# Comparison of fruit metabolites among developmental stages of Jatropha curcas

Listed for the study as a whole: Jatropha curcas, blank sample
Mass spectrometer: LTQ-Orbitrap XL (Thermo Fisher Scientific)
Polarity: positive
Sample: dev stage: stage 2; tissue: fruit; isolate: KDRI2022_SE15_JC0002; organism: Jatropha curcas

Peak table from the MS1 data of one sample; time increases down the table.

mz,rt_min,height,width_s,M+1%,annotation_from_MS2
409.019,9.70,4.9e6,12,13,
230.990,9.70,2.0e6,12,6,
215.016,9.70,1.6e6,12,7,
601.046,9.70,7.6e5,10,18,
145.049,9.73,1.6e6,16,-,
308.021,9.73,7.1e5,12,27,
158.003,9.85,9.4e5,9,-,
102.091,9.88,2.6e6,11,-,
188.128,9.88,9.5e5,13,9,
102.091,9.97,2.8e6,13,-,
256.129,9.97,9.8e5,11,12,
103.112,9.97,8.3e5,8,-,
145.049,10.00,1.5e6,17,-,
103.112,10.07,8.8e5,12,8,
810.915,10.13,2.4e6,324,-,
102.091,10.19,2.8e6,8,-,
102.091,10.26,2.8e6,24,-,
158.003,10.29,1.3e6,23,-,
121.122,10.32,2.2e6,15,-,
145.049,10.35,1.5e6,24,-,
307.083,10.50,9.2e6,15,24,
308.081,10.50,8.4e5,15,23,
613.159,10.50,7.6e5,15,19,
102.091,10.63,2.7e6,13,-,
102.091,10.79,2.8e6,12,-,
121.122,10.79,2.4e6,38,-,
103.112,10.79,8.2e5,41,-,
113.034,10.82,1.1e6,10,-,
811.417,10.85,1.2e6,323,-,
121.122,10.95,2.2e6,8,-,
113.035,10.95,1.6e6,8,-,
121.122,11.02,2.4e6,18,-,
113.034,11.02,1.9e6,14,-,
102.091,11.09,2.8e6,22,-,
158.003,11.09,1.4e6,32,-,
103.112,11.09,8.5e5,14,-,
121.122,11.15,2.4e6,18,-,
113.034,11.22,1.3e6,22,-,
102.091,11.32,2.9e6,8,-,
132.102,11.32,1.8e6,6,-,
102.091,11.45,2.6e6,11,-,
121.122,11.45,2.1e6,56,-,
221.092,11.54,7.6e5,13,13,
132.102,11.57,4.0e6,7,-,
245.077,11.60,8.3e6,11,10,
113.034,11.60,5.7e6,9,4,
489.146,11.60,1.2e6,7,18,
132.102,11.69,1.2e7,11,6,
132.102,11.75,1.1e7,14,-,
102.091,11.88,2.9e6,13,-,
219.134,11.94,6.9e5,9,8,
102.091,11.97,2.5e6,9,-,
193.131,11.97,9.6e5,9,-,
182.081,12.00,2.7e6,15,19,
102.091,12.03,2.2e6,7,-,
348.070,12.03,1.4e6,7,12,
158.003,12.03,1.2e6,32,-,
182.081,12.06,7.1e6,9,7,
145.049,12.09,1.1e6,7,-,
304.186,12.12,7.5e5,9,13,
132.102,12.15,2.3e7,7,8,
133.105,12.15,1.4e6,7,3,
176.092,12.18,2.2e6,11,6,C7H14NO4+
145.049,12.18,2.1e6,23,-,
132.102,12.21,2.8e7,11,6,
102.091,12.24,2.2e6,9,-,
202.144,12.32,2.3e6,10,11,
268.104,12.38,6.1e7,9,11,
269.101,12.38,1.0e6,7,-,
102.091,12.50,2.6e6,19,-,
121.122,12.50,1.4e6,21,-,
350.108,12.62,8.7e6,22,14,
145.049,12.62,1.1e6,30,-,
527.061,12.62,8.5e5,22,21,
284.099,12.68,6.3e6,11,10,
152.057,12.68,8.7e5,9,7,
665.155,12.71,1.6e6,16,25,
495.134,12.71,1.1e6,16,23,
333.081,12.74,6.3e6,20,14,
325.113,12.74,1.7e6,15,14,
171.029,12.74,9.4e5,20,-,
682.182,12.77,3.7e6,18,31,
102.091,12.80,2.9e6,20,-,
286.092,12.80,1.0e6,9,12,
476.096,12.83,1.6e6,11,17,
261.144,12.90,7.7e5,8,12,
256.118,12.93,1.2e6,10,11,
121.122,12.99,1.2e6,29,-,
102.091,13.09,3.2e6,29,-,
189.123,13.09,9.9e5,8,9,
314.144,13.12,9.1e5,10,10,
315.071,13.22,6.8e6,12,14,
333.081,13.22,2.7e6,12,13,
350.108,13.22,1.9e6,16,15,
682.182,13.22,8.9e5,10,33,
145.049,13.28,8.0e5,17,-,
102.091,13.51,2.7e6,25,-,
158.003,13.54,1.8e6,56,4,
810.915,13.58,2.0e6,340,15,
811.417,13.58,9.4e5,341,9,
